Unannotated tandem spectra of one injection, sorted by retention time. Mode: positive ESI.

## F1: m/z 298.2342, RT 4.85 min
abundant, 40-100%: 296.202 / 172.079 / 159.072
less abundant, 10-40%: 211.101 / 210.097 / 185.088 / 184.078 / 183.068 / 174.058 / 173.082 / 160.074 / 146.061
low abundance, 0-10%: 224.111 / 212.114 / 198.096 / 197.087 / 196.076 / 186.091 / 175.061 / 170.070 / 158.063 / 144.037

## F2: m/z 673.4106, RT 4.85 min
abundant, 40-100%: 381.262 / 315.107
less abundant, 10-40%: 528.318 / 527.318 / 503.247 / 382.258 / 357.197 / 316.114 / 211.126
low abundance, 0-10%: 504.237 / 423.268 / 409.160 / 367.195 / 365.134 / 313.206 / 282.172 / 269.334 / 237.058 / 187.062 / 168.036 / 153.130 / 139.037

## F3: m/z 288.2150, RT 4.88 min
abundant, 40-100%: 286.184 / 186.058 / 175.065
less abundant, 10-40%: 188.073 / 187.061 / 147.070 / 146.063
low abundance, 0-10%: 203.092 / 202.089 / 201.079 / 200.073 / 189.076 / 176.070 / 174.058 / 159.071

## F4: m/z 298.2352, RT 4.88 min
abundant, 40-100%: 185.085 / 184.077 / 172.078 / 159.071
less abundant, 10-40%: 296.202 / 198.092 / 186.095 / 173.080 / 168.087 / 160.076 / 158.057
low abundance, 0-10%: 245.253 / 228.144 / 213.089 / 210.089 / 199.101 / 196.076 / 194.189 / 183.077 / 175.062 / 169.087 / 145.053

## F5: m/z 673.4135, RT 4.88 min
abundant, 40-100%: 527.318 / 381.261 / 315.109
less abundant, 10-40%: 528.341 / 503.242 / 476.134 / 382.263 / 357.191 / 316.111 / 297.755 / 211.130 / 203.027
low abundance, 0-10%: 421.237 / 391.056 / 333.111 / 332.070 / 323.153 / 287.182 / 227.102 / 201.007 / 185.018 / 169.048

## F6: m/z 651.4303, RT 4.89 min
abundant, 40-100%: 171.141 / 153.130
less abundant, 10-40%: 293.124 / 239.093 / 189.151 / 172.142 / 135.119
low abundance, 0-10%: 447.105 / 341.270 / 276.112 / 275.117 / 257.108 / 201.082 / 179.067 / 177.086 / 171.070 / 136.121 / 111.046 / 109.103 / 107.084 / 95.048 / 85.029

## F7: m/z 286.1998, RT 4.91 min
abundant, 40-100%: 186.058
less abundant, 10-40%: 188.073 / 175.066 / 146.061
low abundance, 0-10%: 202.089 / 201.080 / 200.074 / 189.078 / 187.061 / 176.069 / 174.058 / 147.069

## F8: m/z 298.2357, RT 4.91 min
abundant, 40-100%: 185.087 / 184.078 / 172.077 / 159.070
less abundant, 10-40%: 296.203 / 210.086 / 199.095 / 186.093 / 173.086 / 168.083
low abundance, 0-10%: 211.098 / 204.064 / 201.106 / 198.096 / 196.110 / 183.074 / 175.066 / 174.057 / 162.058 / 160.071 / 158.829 / 105.074

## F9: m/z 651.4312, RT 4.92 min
abundant, 40-100%: 171.140 / 153.130
less abundant, 10-40%: 239.096 / 154.134 / 135.120
low abundance, 0-10%: 341.270 / 293.122 / 275.113 / 240.102 / 195.069 / 189.150 / 179.076 / 172.142 / 171.068 / 165.091 / 159.065 / 153.055 / 147.063 / 129.058 / 111.121 / 111.044 / 97.067

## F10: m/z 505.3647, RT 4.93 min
abundant, 40-100%: 171.139 / 153.129
less abundant, 10-40%: 172.142 / 154.134 / 135.120
low abundance, 0-10%: 434.181 / 398.146 / 323.107 / 286.178 / 280.151 / 269.225 / 221.104 / 210.015 / 189.159 / 170.153 / 163.148 / 111.123 / 111.042 / 109.091 / 107.095 / 97.066 / 69.079

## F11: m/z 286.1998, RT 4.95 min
abundant, 40-100%: 186.059 / 175.066
less abundant, 10-40%: 188.073 / 187.062
low abundance, 0-10%: 214.087 / 202.088 / 201.081 / 200.073 / 189.079 / 176.070 / 174.058 / 147.071 / 146.063

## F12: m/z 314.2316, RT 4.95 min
abundant, 40-100%: 188.072 / 175.065 / 159.069
less abundant, 10-40%: 312.229 / 198.096 / 189.079 / 186.086 / 184.079 / 176.070 / 174.059 / 162.057 / 147.066 / 146.064
low abundance, 0-10%: 216.107 / 199.094 / 196.074 / 185.083 / 183.064 / 172.080 / 160.074 / 158.059 / 132.052

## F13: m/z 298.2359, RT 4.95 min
abundant, 40-100%: 185.085 / 184.078 / 172.080 / 159.070
less abundant, 10-40%: 296.203 / 198.094 / 186.093 / 173.084
low abundance, 0-10%: 270.181 / 211.099 / 210.093 / 200.103 / 199.095 / 197.086 / 196.080 / 183.070 / 182.100 / 169.087 / 168.085 / 160.076 / 158.063 / 130.070

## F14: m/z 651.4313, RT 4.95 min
abundant, 40-100%: 171.141 / 153.130
less abundant, 10-40%: 135.118
low abundance, 0-10%: 293.124 / 275.119 / 257.106 / 239.096 / 201.077 / 189.152 / 183.067 / 172.145 / 154.134 / 153.056 / 147.068 / 129.058 / 111.049 / 85.029

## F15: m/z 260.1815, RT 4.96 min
abundant, 40-100%: 175.066 / 147.071
less abundant, 10-40%: 258.308 / 247.113 / 202.093 / 188.079 / 186.072 / 176.075 / 174.062 / 172.092 / 162.050 / 154.109 / 146.075 / 117.059
low abundance, 0-10%: 258.184

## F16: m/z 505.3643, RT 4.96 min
abundant, 40-100%: 171.140 / 153.129
less abundant, 10-40%: 154.133 / 135.119 / 107.089
low abundance, 0-10%: 305.192 / 290.247 / 286.179 / 249.181 / 245.103 / 220.971 / 172.143 / 136.128 / 111.122 / 98.067 / 97.067 / 81.070

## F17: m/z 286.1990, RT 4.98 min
abundant, 40-100%: 186.058 / 175.066
less abundant, 10-40%: 188.073 / 146.063
low abundance, 0-10%: 214.092 / 202.088 / 201.081 / 200.073 / 189.079 / 187.061 / 176.072 / 174.058 / 147.068

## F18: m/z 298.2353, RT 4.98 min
abundant, 40-100%: 185.085 / 184.078 / 172.078 / 159.071
less abundant, 10-40%: 186.093
low abundance, 0-10%: 296.201 / 242.156 / 228.135 / 210.096 / 199.096 / 198.093 / 183.073 / 175.063 / 173.086 / 170.063 / 168.085 / 160.074 / 158.060

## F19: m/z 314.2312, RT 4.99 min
abundant, 40-100%: 188.072 / 175.065 / 159.071
less abundant, 10-40%: 312.228 / 214.127 / 198.094 / 184.078 / 176.070 / 174.060 / 172.079 / 147.071 / 146.063
low abundance, 0-10%: 240.142 / 202.089 / 190.085 / 189.077 / 186.085 / 185.085 / 183.070 / 162.055 / 160.075 / 158.064

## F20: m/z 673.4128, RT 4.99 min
abundant, 40-100%: 381.263 / 315.106
less abundant, 10-40%: 528.325 / 527.322 / 503.246 / 382.266 / 211.136
low abundance, 0-10%: 538.231 / 504.247 / 399.198 / 385.105 / 358.188 / 357.196 / 333.116 / 305.126 / 288.199 / 229.745 / 203.036 / 201.007 / 188.074 / 187.062 / 97.066

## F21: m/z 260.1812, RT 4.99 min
abundant, 40-100%: 188.076 / 175.065
less abundant, 10-40%: 257.296 / 189.072 / 186.057 / 176.067 / 174.058 / 151.039 / 147.067 / 146.063 / 130.063 / 104.057
low abundance, 0-10%: 159.191

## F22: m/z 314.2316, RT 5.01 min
abundant, 40-100%: 188.074 / 175.065 / 159.071
less abundant, 10-40%: 312.231 / 198.094 / 189.079 / 186.068 / 184.080 / 176.070 / 174.058 / 172.080 / 162.059 / 147.070 / 146.063
low abundance, 0-10%: 212.106 / 202.089 / 185.084 / 177.071 / 173.083 / 160.076 / 158.062 / 132.054

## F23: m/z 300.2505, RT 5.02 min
abundant, 40-100%: 298.220 / 159.071
less abundant, 10-40%: 185.084 / 184.079 / 172.079
low abundance, 0-10%: 198.093 / 186.091 / 173.083 / 168.082 / 160.074

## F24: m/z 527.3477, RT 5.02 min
abundant, 40-100%: 381.263 / 357.192 / 211.136
less abundant, 10-40%: 358.191 / 314.218
low abundance, 0-10%: 525.276 / 508.372 / 503.412 / 382.265 / 380.081 / 301.149 / 294.936 / 270.150 / 269.208 / 260.166 / 253.131 / 209.118 / 203.100 / 196.175 / 189.072 / 153.130 / 116.990

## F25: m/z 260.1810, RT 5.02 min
abundant, 40-100%: 175.065
less abundant, 10-40%: 258.150 / 188.070 / 176.071 / 158.059 / 147.071 / 146.060 / 137.082
low abundance, 0-10%: 207.089 / 200.068 / 190.081 / 159.068 / 132.047

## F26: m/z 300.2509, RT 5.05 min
abundant, 40-100%: 298.220 / 184.078 / 159.071
less abundant, 10-40%: 186.091 / 185.085 / 173.082 / 172.079
low abundance, 0-10%: 199.098 / 198.094 / 168.088 / 160.076

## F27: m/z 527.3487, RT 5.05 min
abundant, 40-100%: 381.263 / 357.191 / 211.133
less abundant, 10-40%: 409.172 / 382.269 / 358.194 / 187.058 / 169.045
low abundance, 0-10%: 501.241 / 485.498 / 438.188 / 383.268 / 375.213 / 316.224 / 297.195 / 281.176 / 250.168 / 245.141 / 229.166 / 225.055 / 181.000 / 166.996

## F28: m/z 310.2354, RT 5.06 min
abundant, 40-100%: 184.077 / 172.079 / 159.070
less abundant, 10-40%: 308.217 / 263.973 / 242.151 / 228.144 / 198.090 / 196.074 / 188.073 / 186.083 / 185.090 / 183.066 / 175.068 / 173.082 / 162.059 / 160.075 / 147.068 / 146.065
low abundance, 0-10%: 226.117 / 212.069 / 199.075

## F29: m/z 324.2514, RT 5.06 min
abundant, 40-100%: 199.103 / 198.092 / 185.084 / 172.077
less abundant, 10-40%: 310.280 / 284.209 / 269.878 / 225.122 / 212.109 / 202.048 / 196.077 / 188.074 / 187.096 / 184.081 / 183.071 / 182.100 / 179.051 / 165.173 / 161.074 / 159.070 / 130.077 / 95.048

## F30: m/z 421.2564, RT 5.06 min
abundant, 40-100%: 321.150
less abundant, 10-40%: 334.006 / 307.022 / 294.006 / 290.997 / 289.009 / 221.066 / 203.045 / 146.991
low abundance, 0-10%: 419.285 / 355.142 / 335.004 / 292.990 / 286.999 / 276.070 / 267.975 / 264.989 / 249.957 / 233.003 / 192.983 / 191.980 / 123.121

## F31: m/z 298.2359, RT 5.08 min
abundant, 40-100%: 185.086 / 184.080 / 172.079 / 159.071
less abundant, 10-40%: 186.093 / 173.083 / 168.083
low abundance, 0-10%: 212.113 / 199.101 / 198.092 / 160.074 / 158.057 / 145.057

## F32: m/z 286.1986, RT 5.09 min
abundant, 40-100%: 186.058 / 175.065
less abundant, 10-40%: 188.074 / 187.061 / 147.067 / 146.064
low abundance, 0-10%: 230.032 / 216.105 / 202.089 / 201.084 / 200.072 / 189.085 / 176.073 / 174.057 / 160.077 / 159.071 / 158.059 / 130.066

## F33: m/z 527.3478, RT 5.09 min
abundant, 40-100%: 381.260 / 357.191 / 211.134
less abundant, 10-40%: 382.268 / 358.191 / 169.047
low abundance, 0-10%: 434.183 / 363.236 / 323.131 / 287.154 / 286.175 / 283.276 / 257.143 / 245.103 / 245.034 / 229.143 / 198.090 / 193.121 / 189.151 / 187.062 / 186.095 / 153.138

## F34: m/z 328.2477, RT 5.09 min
abundant, 40-100%: 326.252 / 172.078
less abundant, 10-40%: 188.074 / 186.093 / 173.081 / 159.072
low abundance, 0-10%: 325.239 / 310.219 / 256.162 / 226.129 / 224.119 / 210.099 / 202.091 / 200.114 / 198.099 / 183.073 / 176.078 / 175.067 / 174.061 / 161.079 / 160.076 / 158.063

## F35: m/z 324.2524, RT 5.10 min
abundant, 40-100%: 199.096 / 198.095 / 185.086 / 184.082 / 172.078 / 159.070
less abundant, 10-40%: 309.215 / 256.173 / 239.124 / 210.089 / 196.086 / 191.040 / 187.105 / 186.092 / 183.069 / 182.097 / 160.078 / 154.094 / 146.062 / 145.068 / 109.070
low abundance, 0-10%: 176.070

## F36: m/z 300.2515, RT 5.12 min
abundant, 40-100%: 298.220 / 159.071
less abundant, 10-40%: 185.085 / 184.078 / 172.079
low abundance, 0-10%: 198.093 / 186.092 / 173.085 / 168.082 / 160.074

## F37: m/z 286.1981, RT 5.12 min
abundant, 40-100%: 186.058 / 175.066
less abundant, 10-40%: 188.074 / 187.059 / 176.071 / 174.057 / 146.064
low abundance, 0-10%: 284.329 / 284.199 / 215.099 / 214.095 / 202.089 / 201.076 / 200.074 / 198.093 / 189.079 / 162.059 / 160.077 / 148.070 / 147.072 / 121.965 / 118.068

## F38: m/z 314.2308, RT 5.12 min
abundant, 40-100%: 188.073 / 175.065 / 159.071
less abundant, 10-40%: 312.203 / 176.072 / 174.059 / 172.079 / 162.058 / 146.062
low abundance, 0-10%: 245.108 / 226.094 / 215.093 / 209.094 / 202.090 / 201.071 / 198.099 / 186.084 / 173.086 / 160.074 / 158.059 / 147.067 / 131.068

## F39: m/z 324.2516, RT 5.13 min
abundant, 40-100%: 198.094 / 184.082 / 172.078 / 159.070
less abundant, 10-40%: 233.207 / 226.127 / 224.113 / 214.128 / 210.095 / 199.100 / 196.077 / 186.091 / 185.082 / 183.071 / 173.084 / 160.078 / 157.971
low abundance, 0-10%: 315.330 / 285.242 / 212.116 / 168.092 / 145.053

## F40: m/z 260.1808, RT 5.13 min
abundant, 40-100%: 175.066
less abundant, 10-40%: 258.146 / 188.069 / 186.054 / 176.068 / 162.059 / 147.074 / 104.051
low abundance, 0-10%: 200.069 / 158.067 / 146.065

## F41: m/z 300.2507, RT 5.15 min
abundant, 40-100%: 298.220 / 172.078 / 159.070
less abundant, 10-40%: 214.118 / 186.088 / 185.085 / 184.078 / 173.086 / 160.075
low abundance, 0-10%: 242.158 / 228.140 / 200.107 / 199.100 / 183.066 / 176.075 / 175.064 / 168.081 / 158.059 / 157.019 / 145.052 / 130.087 / 116.963

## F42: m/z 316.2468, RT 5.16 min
abundant, 40-100%: 314.214 / 175.065 / 159.071
less abundant, 10-40%: 298.222 / 186.095 / 172.079 / 162.055
low abundance, 0-10%: 299.220 / 228.140 / 214.122 / 200.105 / 189.075 / 188.073 / 187.105 / 176.066 / 174.058 / 173.079 / 160.069 / 147.065 / 146.066 / 145.052 / 144.048

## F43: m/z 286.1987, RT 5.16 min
abundant, 40-100%: 186.058 / 175.064
less abundant, 10-40%: 188.075 / 187.061 / 147.070 / 146.062
low abundance, 0-10%: 284.332 / 280.172 / 258.103 / 242.128 / 233.070 / 214.094 / 202.089 / 201.081 / 200.076 / 189.083 / 174.059 / 143.071 / 133.052 / 119.072

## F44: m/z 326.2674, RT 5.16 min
abundant, 40-100%: 324.234 / 198.092 / 172.079 / 159.070
less abundant, 10-40%: 199.100 / 185.085 / 184.077 / 173.084
low abundance, 0-10%: 238.128 / 212.111 / 210.091 / 200.109 / 196.072 / 186.088 / 183.073 / 160.075 / 158.066 / 146.058 / 95.104

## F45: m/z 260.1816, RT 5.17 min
abundant, 40-100%: 175.063
less abundant, 10-40%: 188.054 / 176.063 / 147.071
low abundance, 0-10%: 258.187 / 189.080 / 186.059 / 184.083 / 180.135 / 163.066 / 146.063 / 107.076 / 105.034 / 81.070

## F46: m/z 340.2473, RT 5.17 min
abundant, 40-100%: 296.297 / 280.172 / 252.144 / 238.121 / 198.097 / 187.052 / 186.096 / 184.075 / 173.086 / 172.082 / 159.070 / 158.060
less abundant, 10-40%: 324.227 / 255.153 / 210.099 / 208.062 / 205.094 / 188.071 / 185.091 / 181.052 / 176.074 / 146.067

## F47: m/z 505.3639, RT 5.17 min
abundant, 40-100%: 171.140 / 153.130
less abundant, 10-40%: 135.120
low abundance, 0-10%: 189.150 / 172.144 / 154.136 / 136.124 / 125.132 / 109.108 / 107.088 / 97.064 / 95.087 / 93.070 / 83.085

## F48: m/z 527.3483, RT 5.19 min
abundant, 40-100%: 381.264 / 357.189 / 211.135
less abundant, 10-40%: 382.266 / 358.193 / 339.170 / 263.117 / 212.136
low abundance, 0-10%: 413.217 / 411.230 / 396.825 / 383.274 / 359.938 / 294.312 / 288.123 / 281.129 / 242.168 / 227.097 / 199.096 / 198.090 / 187.057 / 169.047

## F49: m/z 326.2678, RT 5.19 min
abundant, 40-100%: 324.233 / 172.077 / 159.070
less abundant, 10-40%: 214.127 / 200.106 / 199.098 / 198.093 / 185.083 / 184.078 / 183.070 / 173.083 / 160.076
low abundance, 0-10%: 256.162 / 230.122 / 227.125 / 225.121 / 211.098 / 202.111 / 195.230 / 186.087 / 180.058 / 168.083

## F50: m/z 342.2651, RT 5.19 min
abundant, 40-100%: 340.230 / 172.077 / 159.070 / 158.059
less abundant, 10-40%: 325.240 / 296.299 / 258.153 / 214.122 / 200.106 / 199.104 / 198.095 / 188.065 / 186.088 / 185.080 / 184.072 / 183.064 / 176.075 / 175.064 / 173.083 / 160.079 / 146.052 / 91.052

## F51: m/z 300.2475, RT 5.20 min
abundant, 40-100%: 298.221 / 184.078 / 172.079 / 159.069
less abundant, 10-40%: 254.085 / 227.096 / 223.222 / 210.099 / 201.079 / 198.086 / 187.061 / 186.077 / 185.086 / 173.080 / 171.028 / 160.069 / 158.051 / 155.076 / 154.070
low abundance, 0-10%: 298.348 / 188.100 / 175.064

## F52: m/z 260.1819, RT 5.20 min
abundant, 40-100%: 175.065
less abundant, 10-40%: 258.152 / 242.162 / 201.115 / 189.067 / 176.071 / 148.077 / 147.064 / 146.064 / 133.067 / 104.050
low abundance, 0-10%: 186.060

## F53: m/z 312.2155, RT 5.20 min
abundant, 40-100%: 188.075 / 175.064
less abundant, 10-40%: 242.093 / 227.100 / 226.085 / 221.104 / 209.093 / 202.087 / 200.072 / 189.079 / 186.056 / 176.071 / 174.059 / 159.070 / 147.066 / 146.062
low abundance, 0-10%: 228.101 / 203.024 / 160.989 / 132.077 / 130.062 / 85.031

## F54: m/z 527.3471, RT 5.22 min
abundant, 40-100%: 381.262 / 357.188 / 211.132
less abundant, 10-40%: 382.261 / 358.186 / 187.059 / 169.051
low abundance, 0-10%: 506.807 / 442.200 / 441.249 / 359.189 / 323.142 / 316.231 / 302.182 / 268.178 / 260.162 / 229.152 / 221.113 / 212.139 / 203.018 / 95.085 / 83.050

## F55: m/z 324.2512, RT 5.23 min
abundant, 40-100%: 198.094 / 184.080 / 172.078 / 159.071
less abundant, 10-40%: 199.098 / 190.035 / 186.096 / 185.087 / 183.072 / 173.086 / 168.088 / 160.077
low abundance, 0-10%: 318.313 / 280.183 / 256.188 / 220.072 / 212.106 / 200.108 / 145.056 / 143.056 / 133.060 / 70.063

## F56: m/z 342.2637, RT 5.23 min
abundant, 40-100%: 340.228 / 214.090 / 172.080 / 159.069
less abundant, 10-40%: 325.242 / 324.238 / 242.119 / 216.104 / 211.101 / 210.099 / 203.018 / 186.090 / 185.088 / 184.076 / 183.077 / 175.056 / 163.058 / 162.059 / 160.077 / 158.067 / 147.024 / 136.121

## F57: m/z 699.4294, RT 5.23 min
abundant, 40-100%: 503.243 / 407.277 / 315.108
less abundant, 10-40%: 555.348 / 554.354 / 553.332 / 537.264 / 531.335 / 408.276 / 385.208 / 384.217 / 375.262 / 363.199 / 357.191 / 333.116 / 321.174 / 301.164 / 271.115 / 267.027 / 211.129 / 126.031 / 111.117

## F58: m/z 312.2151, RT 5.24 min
abundant, 40-100%: 188.075 / 175.066
less abundant, 10-40%: 245.113 / 228.096 / 227.106 / 217.076 / 208.936 / 200.065 / 189.075 / 186.060 / 176.072 / 174.061 / 170.091 / 168.019 / 159.073 / 147.984 / 147.071 / 146.063
low abundance, 0-10%: 214.095 / 213.085 / 196.077 / 172.080

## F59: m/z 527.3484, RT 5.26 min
abundant, 40-100%: 381.265 / 357.190 / 211.132
less abundant, 10-40%: 382.264 / 358.193 / 212.136 / 187.060 / 169.051
low abundance, 0-10%: 525.291 / 492.319 / 433.226 / 416.255 / 411.212 / 399.216 / 383.265 / 373.228 / 337.107 / 313.099 / 263.045 / 229.146 / 173.147 / 143.002

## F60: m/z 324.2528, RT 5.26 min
abundant, 40-100%: 198.093 / 184.078 / 172.079 / 159.070
less abundant, 10-40%: 199.096 / 186.093 / 185.084 / 173.087 / 160.076
low abundance, 0-10%: 305.894 / 238.124 / 224.102 / 214.127 / 212.110 / 211.104 / 200.115 / 190.040 / 183.069 / 182.106 / 170.066 / 168.088 / 158.062

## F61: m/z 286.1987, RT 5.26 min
abundant, 40-100%: 186.057 / 175.065
less abundant, 10-40%: 284.330 / 202.087 / 200.079 / 188.072 / 187.068 / 176.072 / 146.065
low abundance, 0-10%: 236.116 / 226.223 / 214.088 / 201.075 / 189.084 / 185.077 / 184.080 / 177.077 / 174.057 / 172.075 / 162.059 / 160.077 / 147.071

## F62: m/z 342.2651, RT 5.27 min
abundant, 40-100%: 340.229 / 159.072
less abundant, 10-40%: 324.229 / 301.150 / 297.305 / 244.138 / 202.093 / 200.112 / 198.092 / 197.082 / 186.089 / 184.077 / 183.076 / 177.128 / 176.078 / 175.081 / 173.080 / 172.080 / 162.057 / 160.077 / 158.062 / 153.012

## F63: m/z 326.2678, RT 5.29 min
abundant, 40-100%: 324.234 / 172.079 / 159.070
less abundant, 10-40%: 210.099 / 199.099 / 198.095 / 186.093 / 185.082 / 184.078 / 173.083 / 160.077
low abundance, 0-10%: 282.193 / 226.124 / 225.117 / 214.132 / 212.114 / 200.108 / 197.092 / 196.082 / 183.069 / 158.062 / 146.065

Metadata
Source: Pseudomonas aeruginosa
Acquired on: microTOF LC
Sample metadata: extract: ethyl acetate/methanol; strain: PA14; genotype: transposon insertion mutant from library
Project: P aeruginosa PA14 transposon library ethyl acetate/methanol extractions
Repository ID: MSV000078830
